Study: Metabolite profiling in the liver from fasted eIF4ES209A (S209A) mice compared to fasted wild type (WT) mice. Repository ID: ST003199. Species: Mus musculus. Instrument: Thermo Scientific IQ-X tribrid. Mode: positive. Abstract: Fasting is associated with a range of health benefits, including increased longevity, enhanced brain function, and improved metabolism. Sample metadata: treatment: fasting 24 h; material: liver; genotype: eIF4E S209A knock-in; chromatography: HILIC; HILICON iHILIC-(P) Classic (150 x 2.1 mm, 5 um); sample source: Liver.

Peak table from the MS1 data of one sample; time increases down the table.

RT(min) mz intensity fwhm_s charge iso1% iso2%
8.25 139.111 4.2e4 54 - - -
8.25 288.108 3.6e4 21 - - -
8.28 327.025 1.6e5 6 - - -
8.28 270.099 1.6e5 15 - - -
8.28 247.129 1.4e5 10 - - -
8.28 190.048 7.8e4 9 - - -
8.28 155.011 6.6e4 7 - - -
8.28 298.036 6.0e4 7 - - -
8.28 362.127 4.2e4 9 - - -
8.30 457.169 5.4e5 10 1 21 7
8.30 302.064 3.6e5 7 - - -
8.30 347.157 3.1e5 9 1 11 -
8.30 284.053 3.1e5 7 - - -
8.30 218.150 2.6e5 9 - - -
8.30 408.235 2.0e5 13 1 19 -
8.30 188.056 1.1e5 7 - - -
8.30 562.095 7.7e4 9 - - -
8.30 142.050 6.0e4 12 - - -
8.30 359.104 5.8e4 28 - - -
8.30 288.119 5.7e4 13 - - -
8.30 262.129 5.0e4 9 - - -
8.30 253.008 4.2e4 7 - - -
8.30 206.079 4.1e4 6 - - -
8.33 276.119 4.6e5 9 1 11 -
8.33 335.064 4.0e5 9 1 14 -
8.33 255.065 1.6e5 9 - - -
8.33 292.139 1.5e5 7 - - -
8.33 519.039 7.5e4 6 - - -
8.33 362.087 6.3e4 9 - - -
8.33 290.124 5.0e4 12 - - -
8.33 632.127 4.9e4 10 - - -
8.33 187.019 4.1e4 7 - - -
8.33 98.096 4.0e4 15 - - -
8.33 83.285 4.0e4 6 - - -
8.33 295.093 3.6e4 7 - - -
8.35 384.133 4.3e5 12 1 17 -
8.35 450.128 2.2e5 13 1 15 -
8.35 336.141 1.8e5 9 - - -
8.35 351.213 1.6e5 10 - - -
8.35 313.116 1.1e5 9 - - -
8.35 973.114 1.1e5 7 - - -
8.35 482.199 8.1e4 9 - - -
8.35 452.134 6.8e4 12 - - -
8.35 212.105 6.6e4 21 - - -
8.35 671.061 6.4e4 9 - - -
8.35 308.134 6.2e4 9 - - -
8.35 304.151 4.5e4 7 - - -
8.35 177.064 3.7e4 6 - - -
8.38 213.016 4.1e5 9 - - -
8.38 347.026 9.9e4 10 - - -
8.38 342.070 9.1e4 9 - - -
8.38 227.066 8.5e4 9 - - -
8.38 573.100 8.4e4 6 - - -
8.38 151.087 8.1e4 10 - - -
8.38 431.130 6.2e4 9 - - -
8.38 118.123 5.2e4 12 - - -
8.38 81.260 3.6e4 7 - - -
8.40 134.081 4.9e5 9 - - -
8.40 191.066 3.4e5 9 - - -
8.40 260.053 2.7e5 9 - - -
8.40 560.080 2.6e5 10 1 18 -
8.40 813.151 2.2e5 7 1 32 -
8.40 212.107 1.0e5 19 - - -
8.40 275.135 7.8e4 7 - - -
8.40 308.113 5.4e4 53 - - -
8.40 98.071 4.5e4 8 - - -
8.43 332.157 3.3e5 7 - - -
8.43 112.051 2.7e5 9 - - -
8.43 378.073 1.1e5 8 - - -
8.43 323.182 1.1e5 10 - - -
8.43 360.061 6.3e4 8 - - -
8.43 245.061 5.5e4 10 - - -
8.43 318.178 4.9e4 6 - - -
8.43 122.278 3.9e4 6 - - -
8.43 212.080 3.9e4 44 - - -
8.43 119.053 3.6e4 9 - - -
8.45 411.104 5.0e5 9 1 16 -
8.45 339.071 1.7e5 9 - - -
8.45 241.049 1.7e5 9 - - -
8.45 320.219 1.6e5 11 - - -
8.45 420.164 1.3e5 15 - - -
8.45 932.125 1.1e5 8 - - -
8.45 212.086 1.0e5 33 - - -
8.45 360.130 1.0e5 8 - - -
8.45 729.046 6.4e4 8 - - -
8.45 350.157 5.2e4 8 - - -
8.45 428.159 4.7e4 6 - - -
8.45 308.071 4.5e4 35 - - -
8.45 361.074 4.3e4 23 - - -
8.48 296.098 1.4e5 15 - - -
8.48 428.177 1.3e5 11 - - -
8.48 278.087 1.2e5 14 - - -
8.48 192.033 9.1e4 16 - - -
8.48 106.086 6.4e4 15 - - -
8.50 323.109 3.7e5 11 1 12 6
8.50 262.104 3.6e5 11 - - -
8.50 178.134 3.1e5 17 - - -
8.50 182.058 2.4e5 9 - - -
8.50 98.060 1.2e5 18 - - -
8.50 282.119 9.2e4 14 - - -
8.50 204.076 7.0e4 8 - - -
8.50 572.068 6.0e4 8 - - -
8.50 230.066 4.0e4 6 - - -
8.50 223.093 3.6e4 9 - - -
8.53 324.129 5.9e5 11 1 13 -
8.53 405.010 4.5e5 11 1 10 -
8.53 126.055 2.6e5 9 - - -
8.53 132.138 2.1e5 11 - - -
8.53 422.037 2.0e5 11 - - -
8.53 96.044 1.8e5 12 - - -
8.53 306.119 1.1e5 11 - - -
8.53 625.116 1.1e5 11 - - -
8.53 809.012 4.9e4 6 - - -
8.53 109.028 4.4e4 8 - - -
8.55 630.071 1.7e5 11 - - -
8.55 915.173 7.5e4 12 - - -
8.55 272.089 7.4e4 11 - - -
8.55 127.039 6.4e4 12 - - -
8.55 629.138 5.2e4 6 - - -
8.58 238.075 3.0e5 12 1 9 -
8.58 180.087 2.0e5 12 - - -
8.58 280.103 1.0e5 8 - - -
8.58 262.092 7.1e4 8 - - -
8.58 819.125 6.9e4 8 - - -
8.58 458.179 6.7e4 8 - - -
8.58 235.913 6.6e4 18 - - -
8.58 233.915 6.3e4 39 - - -
8.58 273.120 6.1e4 8 - - -
8.58 349.136 6.0e4 9 - - -
8.58 205.104 5.5e4 6 - - -
8.58 113.107 5.4e4 51 - - -
8.58 261.108 3.9e4 8 - - -
8.58 179.137 3.6e4 17 - - -
8.60 74.096 6.1e5 12 1 4 -
8.60 384.133 5.6e5 8 1 14 -
8.60 220.064 3.3e5 8 - - -
8.60 230.140 2.0e5 62 1 13 -
8.60 170.093 1.8e5 20 - - -
8.60 394.129 1.8e5 8 - - -
8.60 291.119 1.8e5 9 - - -
8.60 234.077 1.8e5 6 - - -
8.60 214.108 1.3e5 6 - - -
8.60 381.151 1.1e5 9 - - -
8.60 527.077 1.1e5 8 - - -
8.60 238.093 1.1e5 9 - - -
8.60 519.179 1.0e5 8 - - -
8.60 330.203 1.0e5 8 - - -
8.60 212.107 9.9e4 38 - - -
8.60 198.124 9.8e4 20 - - -
8.60 250.094 8.7e4 9 - - -
8.60 239.032 8.7e4 9 - - -
8.60 166.098 8.5e4 64 - - -
8.60 167.093 8.5e4 30 - - -
8.60 235.093 7.6e4 14 - - -
8.60 250.051 7.5e4 6 - - -
8.60 203.038 6.4e4 6 - - -
8.60 246.080 6.2e4 33 - - -
8.60 336.166 5.7e4 8 - - -
8.60 758.570 5.4e4 33 1 61 -
8.60 313.177 5.3e4 26 - - -
8.60 187.108 5.1e4 33 - - -
8.60 806.570 5.1e4 30 1 53 -
8.60 370.247 5.1e4 18 - - -
8.60 342.625 5.0e4 9 - - -
8.60 259.129 4.6e4 6 - - -
8.60 76.076 4.1e4 12 - - -
8.63 202.108 3.0e5 8 - - -
8.63 264.108 2.1e5 6 1 21 -
8.63 324.060 2.1e5 9 - - -
8.63 615.155 1.3e5 8 - - -
8.63 289.151 1.1e5 8 - - -
8.63 292.114 9.3e4 15 - - -
8.63 251.070 6.5e4 34 - - -
8.63 312.134 5.3e4 11 - - -
8.63 487.117 5.1e4 8 - - -
8.63 282.101 5.0e4 6 - - -
8.63 243.145 4.1e4 6 - - -
8.63 407.167 3.9e4 15 - - -
8.63 314.092 3.8e4 8 - - -
8.65 274.092 4.4e4 9 - - -
8.65 411.162 4.3e4 6 - - -
8.68 367.136 2.1e5 9 1 15 -
8.68 182.045 1.1e5 9 - - -
8.68 221.077 7.3e4 9 - - -
8.68 366.188 4.7e4 9 - - -
8.68 656.139 4.2e4 8 - - -
8.68 314.124 4.1e4 9 - - -
8.68 154.050 4.0e4 14 - - -
8.70 200.056 4.0e5 8 1 8 -
8.70 236.077 2.7e5 8 - - -
8.70 374.130 2.5e5 9 1 15 -
8.70 697.102 2.4e5 8 1 26 -
8.70 993.224 1.9e5 9 1 41 24
8.70 233.067 1.4e5 9 - - -
8.70 164.008 1.1e5 12 - - -
8.70 371.037 1.0e5 9 - - -
8.70 497.117 6.6e4 8 - - -
8.70 203.007 5.9e4 15 - - -
8.70 748.299 4.5e4 9 - - -
8.70 138.043 4.0e4 8 - - -
8.70 275.935 3.8e4 9 - - -
8.73 283.046 5.3e5 8 - - -
8.73 776.084 4.7e5 7 1 23 7
8.73 204.123 1.9e5 9 - - -
8.73 710.075 7.6e4 6 - - -
8.73 917.103 6.3e4 6 - - -
8.73 620.101 5.9e4 7 - - -
8.73 996.085 3.9e4 6 - - -
8.75 855.066 4.9e5 9 1 26 6
8.75 645.961 1.5e5 9 1 28 -
8.75 639.125 1.4e5 14 1 22 -
8.75 210.076 8.9e4 9 - - -
8.75 547.984 7.7e4 9 - - -
8.75 414.885 6.9e4 7 - - -
8.75 107.008 6.7e4 9 - - -
8.75 476.094 5.7e4 6 - - -
8.75 107.011 5.2e4 9 - - -
8.75 775.100 5.0e4 7 - - -
8.75 414.161 4.8e4 9 - - -
8.75 259.957 4.3e4 11 - - -
8.75 345.079 4.1e4 14 - - -
8.78 664.172 2.5e5 9 1 26 -
8.78 408.210 1.9e5 9 1 16 -
8.78 450.020 1.5e5 12 - - -
8.78 159.077 1.0e5 9 - - -
8.78 360.112 9.0e4 9 - - -
8.78 613.160 6.7e4 11 - - -
8.78 735.121 4.9e4 12 - - -
8.78 233.042 4.7e4 8 - - -
8.80 351.123 9.3e4 9 - - -
8.80 348.111 5.2e4 18 - - -
8.80 300.048 4.7e4 8 - - -
8.80 137.059 3.8e4 32 - - -
8.83 176.165 5.6e5 11 1 8 -
8.83 561.198 4.8e5 9 1 24 6
8.83 263.124 2.1e5 8 - - -
8.83 380.204 2.1e5 9 1 16 -
8.83 126.103 2.0e5 15 - - -
8.83 109.076 5.1e4 32 - - -
8.83 202.071 4.2e4 11 - - -
8.85 293.114 5.2e4 12 - - -
8.85 286.069 4.9e4 9 - - -
8.88 304.080 2.9e5 9 - - -
8.88 357.123 9.7e4 18 - - -
8.88 376.107 6.8e4 9 - - -
8.88 194.103 4.4e4 21 - - -
8.91 232.141 6.2e4 9 - - -
8.93 757.090 7.6e4 11 1 33 -
8.93 400.128 7.1e4 9 - - -
8.93 396.108 4.1e4 8 - - -
8.96 324.129 1.0e5 9 - - -
8.96 290.135 1.0e5 9 - - -
8.96 353.120 9.1e4 9 1 23 -
8.96 438.173 7.8e4 8 - - -
8.96 397.146 7.2e4 12 - - -
8.96 450.128 5.1e4 9 - - -
8.96 145.050 4.6e4 12 - - -
8.96 385.129 4.3e4 11 - - -
8.96 278.064 4.2e4 8 - - -
8.96 123.060 4.1e4 17 - - -
8.98 223.075 3.8e5 11 1 9 -
8.98 283.019 9.3e4 9 - - -
8.98 330.074 6.7e4 18 - - -
9.01 109.028 5.2e5 9 - - -
9.01 207.005 8.6e4 9 - - -
9.03 194.085 5.7e5 20 1 8 8
9.03 146.980 5.5e5 64 - - -
9.03 90.091 5.2e5 21 - - -
9.03 338.145 5.0e5 21 1 14 -
9.03 559.158 4.3e5 11 1 25 -
9.03 226.180 3.6e5 22 1 15 -
9.03 190.108 2.9e5 20 - - -
9.03 95.060 2.8e5 17 - - -
9.03 234.077 2.7e5 12 - - -
9.03 146.081 2.7e5 221 1 11 -
9.03 86.060 2.7e5 15 - - -
9.03 74.060 2.3e5 252 - - -
9.03 285.121 2.3e5 6 - - -
9.03 338.077 2.2e5 8 - - -
9.03 207.124 2.2e5 59 - - -
9.03 112.087 2.0e5 17 - - -
9.03 83.086 1.7e5 8 - - -
9.03 367.136 1.6e5 11 - - -
9.03 191.066 1.6e5 8 - - -
9.03 250.119 1.5e5 14 - - -
9.03 239.139 1.5e5 52 - - -
9.03 346.042 1.5e5 8 - - -
9.03 438.220 1.4e5 6 - - -
9.03 202.180 1.4e5 62 - - -
9.03 169.134 1.3e5 21 - - -
9.03 400.245 1.3e5 11 - - -
9.03 214.100 1.2e5 22 - - -
9.03 895.361 1.2e5 6 - - -
9.03 206.140 1.2e5 18 - - -
9.03 99.055 1.2e5 23 - - -
9.03 194.154 1.2e5 21 - - -
9.03 121.966 1.2e5 81 - - -
9.03 212.084 1.2e5 20 - - -
9.03 562.156 1.1e5 9 - - -
9.03 185.627 1.0e5 23 - - -
9.03 194.118 9.5e4 18 - - -
9.03 257.150 9.1e4 18 - - -
9.03 233.915 8.9e4 18 - - -
9.03 310.202 8.8e4 20 - - -
9.03 123.040 7.7e4 18 - - -
9.03 72.081 7.7e4 21 - - -
9.03 130.086 7.5e4 86 - - -
9.03 189.114 7.3e4 20 - - -
9.03 152.071 7.1e4 17 - - -
9.03 166.072 7.0e4 12 - - -
9.03 895.661 7.0e4 8 - - -
9.03 266.089 6.7e4 32 - - -
9.03 302.124 6.6e4 8 - - -
9.03 288.254 6.2e4 21 - - -
9.03 758.569 6.2e4 6 1 72 -
9.03 248.098 6.2e4 11 - - -
9.03 347.229 6.0e4 8 - - -
9.03 241.155 6.0e4 12 - - -
9.03 226.144 6.0e4 55 - - -
9.03 224.151 6.0e4 8 - - -
9.03 143.082 5.4e4 21 - - -
9.03 114.091 5.3e4 64 - - -
9.03 279.159 5.2e4 8 - - -
9.03 437.134 5.2e4 6 - - -
9.03 271.167 5.2e4 9 - - -
9.03 193.134 5.1e4 18 - - -
9.03 218.139 5.0e4 34 - - -
9.03 167.082 5.0e4 18 - - -
9.03 232.119 4.9e4 14 - - -
9.03 343.063 4.8e4 15 - - -
9.03 297.160 4.6e4 11 - - -
9.03 127.073 4.6e4 18 - - -
9.03 123.085 4.4e4 15 - - -
9.03 288.193 4.4e4 20 - - -
9.03 200.184 4.4e4 21 - - -
9.03 372.320 4.1e4 49 - - -
9.03 784.943 3.8e4 11 - - -
9.03 323.197 3.6e4 9 - - -
9.03 800.305 3.6e4 11 - - -
9.06 112.051 4.7e5 12 - - -
9.06 219.134 2.8e5 6 - - -
9.06 318.203 2.4e5 6 - - -
9.06 353.135 2.0e5 8 1 31 -
9.06 814.147 1.9e5 6 - - -
9.06 170.093 1.6e5 14 - - -
9.06 125.071 1.5e5 62 - - -
9.06 519.179 1.4e5 8 - - -
9.06 212.165 1.4e5 24 - - -
9.06 814.421 1.4e5 9 - - -
9.06 144.102 1.2e5 6 - - -
9.06 895.562 1.1e5 6 - - -
9.06 250.051 1.1e5 8 - - -
9.06 198.124 1.1e5 11 - - -
9.06 814.239 1.1e5 8 - - -
9.06 500.236 1.0e5 6 - - -
9.06 814.057 1.0e5 8 - - -
9.06 235.913 9.6e4 18 - - -
9.06 383.219 8.9e4 8 - - -
9.06 785.194 8.3e4 5 - - -
9.06 131.118 8.0e4 11 - - -
9.06 895.260 7.3e4 6 - - -
9.06 169.097 7.1e4 18 - - -
9.06 149.023 7.1e4 52 - - -
9.06 228.135 7.0e4 6 - - -
9.06 279.119 6.5e4 6 - - -
9.06 259.114 6.5e4 6 - - -
9.06 84.081 6.5e4 8 - - -
9.06 130.123 6.4e4 8 - - -
9.06 213.124 6.2e4 6 - - -
9.06 94.065 6.1e4 8 - - -
9.06 228.232 6.0e4 58 - - -
9.06 110.060 5.8e4 20 - - -
9.06 334.096 5.8e4 6 - - -
9.06 423.184 5.6e4 6 - - -
9.06 576.075 4.7e4 8 - - -
9.06 139.050 4.5e4 46 - - -
9.06 300.119 4.2e4 9 - - -
9.06 424.157 4.1e4 8 - - -
9.06 142.086 3.8e4 18 - - -
9.06 200.128 3.6e4 40 - - -
9.14 291.155 3.6e5 8 - - -
9.14 243.026 3.6e5 8 - - -
9.14 302.054 2.7e5 9 - - -
9.14 310.096 1.7e5 11 - - -
9.14 296.154 1.3e5 23 - - -
9.14 309.166 1.2e5 22 - - -
9.16 253.118 2.9e5 6 - - -
9.16 103.828 2.7e5 14 - - -
9.16 261.037 2.4e5 8 - - -
9.16 104.387 2.1e5 14 - - -
9.16 92.037 1.3e5 14 - - -
9.19 266.069 2.7e5 8 - - -
9.21 214.048 4.1e5 11 - - -
9.21 353.120 1.6e5 9 - - -
9.21 688.137 1.6e5 9 - - -
9.21 148.114 1.3e5 15 - - -
9.24 567.063 5.8e5 9 1 24 -
9.24 111.092 1.2e5 38 - - -
9.27 97.028 3.0e5 9 - - -
9.27 307.033 2.2e5 9 - - -
